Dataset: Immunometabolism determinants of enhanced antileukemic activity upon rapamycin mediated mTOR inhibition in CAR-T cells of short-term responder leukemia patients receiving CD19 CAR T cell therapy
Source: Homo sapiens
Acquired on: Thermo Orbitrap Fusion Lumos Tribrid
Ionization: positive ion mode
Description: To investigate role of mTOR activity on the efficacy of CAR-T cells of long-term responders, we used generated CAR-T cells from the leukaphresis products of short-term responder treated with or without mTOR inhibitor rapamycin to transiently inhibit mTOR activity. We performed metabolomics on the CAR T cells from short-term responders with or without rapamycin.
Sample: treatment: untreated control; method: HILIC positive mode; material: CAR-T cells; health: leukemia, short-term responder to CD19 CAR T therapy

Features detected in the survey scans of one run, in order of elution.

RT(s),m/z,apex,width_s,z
722,475.082,4.0e5,3,1
722,431.119,3.5e5,3,-
722,497.064,2.3e5,3,-
722,386.064,1.9e5,5,-
722,116.034,1.8e5,10,-
722,229.118,1.7e5,12,-
722,426.018,1.3e5,5,-
722,408.045,1.3e5,4,-
722,98.984,1.2e5,5,-
722,379.986,1.2e5,5,-
723,365.105,2.9e5,6,-
723,184.037,1.2e5,5,-
723,314.031,2.0e5,5,-
724,81.045,4.7e5,17,1
724,231.029,2.3e5,11,-
724,176.103,3.5e5,5,-
724,198.085,2.9e5,5,-
724,253.011,2.3e5,11,-
724,159.076,2.0e5,6,-
724,249.002,1.6e5,11,-
725,125.107,6.3e5,4,-
726,141.983,2.5e5,18,-
726,130.159,3.5e5,16,-
727,486.168,5.0e5,5,1
727,508.150,2.5e5,5,1
727,124.087,4.7e5,5,-
727,182.032,1.9e5,44,-
727,241.023,1.7e5,9,-
728,74.096,1.5e6,25,-
728,83.060,1.3e6,6,-
728,236.998,4.8e5,18,-
728,142.948,4.0e5,8,-
728,330.957,1.9e5,19,-
729,97.991,1.7e5,32,-
729,280.954,2.7e5,42,-
729,175.985,2.2e5,32,-
729,198.951,1.8e5,32,-
730,124.087,4.9e5,5,-
730,106.086,7.7e5,8,-
731,104.992,1.2e6,8,-
731,468.020,2.4e5,9,-
731,446.038,2.3e5,8,1
731,414.016,2.0e5,9,-
732,118.086,3.6e5,19,-
732,403.990,3.0e5,9,-
732,739.096,1.9e5,6,-
732,445.017,1.5e5,6,-
733,717.114,4.9e5,6,1
733,83.060,1.2e6,10,-
733,695.132,6.6e5,6,1
733,133.061,5.5e5,5,-
733,122.081,4.2e5,28,-
733,485.993,1.3e5,9,-
734,386.026,1.9e5,8,-
734,173.021,1.4e5,8,-
734,408.008,1.2e5,9,-
734,427.044,4.0e5,9,1
734,348.103,1.3e5,8,-
735,228.020,2.7e5,63,-
736,130.159,3.8e5,7,-
736,137.065,2.5e5,12,-
737,106.086,8.1e5,9,-
737,124.087,4.7e5,10,1
737,81.045,4.1e5,5,-
737,159.970,2.9e5,30,-
737,202.000,2.0e5,29,-
737,266.089,1.4e5,10,-
737,104.992,1.1e6,6,-
737,247.094,2.7e5,12,-
737,694.087,2.6e5,6,1
737,672.105,1.2e5,5,1
738,97.028,7.5e5,6,1
738,649.079,1.5e5,5,-
738,213.016,1.7e5,6,-
738,154.005,1.2e5,45,-
739,102.128,6.5e5,5,-
739,81.045,3.9e5,9,-
739,342.070,2.6e5,6,-
739,671.060,1.9e5,6,1
740,369.007,1.4e6,6,1
740,158.012,6.2e5,31,-
740,364.065,2.9e5,8,1
740,206.059,2.8e5,5,-
740,404.017,2.1e5,5,-
740,390.989,1.9e5,6,-
740,216.028,1.7e5,29,-
740,222.005,1.7e5,29,-
740,444.993,1.6e5,5,-
740,157.975,7.3e5,32,-
740,252.020,3.6e5,71,1
740,202.994,2.8e5,30,-
740,210.993,1.8e5,32,-
740,294.006,1.6e5,20,-
741,139.988,7.6e5,31,-
741,200.023,7.1e5,31,1
741,165.051,5.4e5,60,-
741,289.981,4.8e5,22,-
741,175.001,2.7e5,29,-
741,255.065,2.2e5,4,-
741,291.976,1.8e5,20,-
741,267.112,1.5e5,4,-
741,98.975,1.4e5,29,-
741,154.977,1.2e5,20,-
741,102.128,6.1e5,5,-
741,170.092,1.7e5,4,-
742,137.046,5.8e5,2,-
742,333.061,4.7e5,2,-
742,227.034,3.6e5,3,-
742,311.983,2.8e5,2,1
742,264.001,1.9e5,3,-
742,466.983,1.9e5,6,-
742,164.930,1.3e5,8,-
743,192.024,9.8e5,3,-
743,142.948,7.7e5,3,-
743,472.096,6.8e5,3,1
743,351.033,6.2e5,4,-
743,371.036,4.9e5,4,-
743,290.002,4.6e5,3,-
743,194.118,4.5e5,172,-
743,262.907,3.7e5,2,-
743,80.049,3.2e5,2,-
743,283.984,3.2e5,4,-
743,373.015,3.1e5,2,-
743,353.029,2.4e5,2,-
743,305.967,2.0e5,3,-
743,387.978,1.7e5,2,-
743,403.943,1.5e5,2,-
743,278.910,1.5e5,2,-
743,449.010,1.4e5,4,-
743,323.939,1.2e5,3,-
743,349.054,1.0e6,7,1
743,381.961,6.6e5,4,-
743,149.057,3.6e5,4,-
743,131.034,2.9e5,4,-
743,496.108,1.9e5,4,-
743,352.055,1.9e5,4,-
743,79.042,1.7e5,5,-
743,380.858,1.3e5,2,-
744,479.938,3.1e5,4,-
744,152.032,2.5e5,5,-
744,295.114,1.6e5,4,-
744,330.041,3.4e5,5,-
744,179.049,2.2e5,6,-
744,399.934,1.9e5,4,-
744,233.059,1.7e5,5,-
744,585.895,1.4e5,5,-
745,428.017,7.0e5,5,1
745,124.087,3.7e5,4,-
745,301.957,1.9e5,5,-
745,563.913,5.4e5,5,1
745,465.936,4.9e5,4,-
746,162.076,1.7e5,7,-
747,356.076,2.1e5,5,-
747,140.011,1.3e5,3,-
747,450.830,1.5e5,16,-
747,647.458,1.4e5,15,1
748,102.128,6.2e5,7,-
748,116.011,3.4e5,4,-
748,294.938,2.5e5,7,-
748,392.915,2.4e5,7,-
748,311.965,1.7e5,7,-
748,213.988,1.4e5,7,-
748,409.941,1.2e5,7,-
748,490.892,1.2e5,5,-
748,336.894,1.0e6,12,1
748,218.943,3.0e5,11,-
748,514.837,2.9e5,8,-
748,278.876,1.6e5,9,-
748,400.901,1.3e5,8,-
749,433.887,3.6e5,8,-
749,282.961,2.2e5,11,-
749,598.840,1.4e5,10,-
750,83.060,1.0e6,3,-
750,81.045,3.8e5,3,-
750,120.966,8.4e5,10,-
750,448.834,4.3e5,13,-
750,116.011,3.6e5,4,-
751,414.884,3.8e5,19,-
751,528.838,2.8e5,19,-
751,420.897,2.5e5,12,-
751,518.874,1.8e5,10,-
751,297.991,1.6e5,15,-
751,378.941,1.6e5,12,-
751,414.897,1.3e5,10,-
752,146.980,1.3e6,26,-
752,124.087,3.3e5,6,-
752,353.921,1.3e5,13,-
752,462.944,1.3e5,13,-
752,430.862,1.2e6,20,-
752,460.824,3.7e5,14,-
752,81.045,3.7e5,5,-
752,522.845,2.3e5,13,-
752,338.902,1.7e5,19,-
752,549.898,1.4e5,6,-
753,293.098,4.7e5,5,1
753,188.176,3.6e5,10,-
753,293.908,3.3e5,29,-
753,364.967,2.5e5,13,1
753,391.884,2.4e5,20,-
753,373.911,2.2e5,25,-
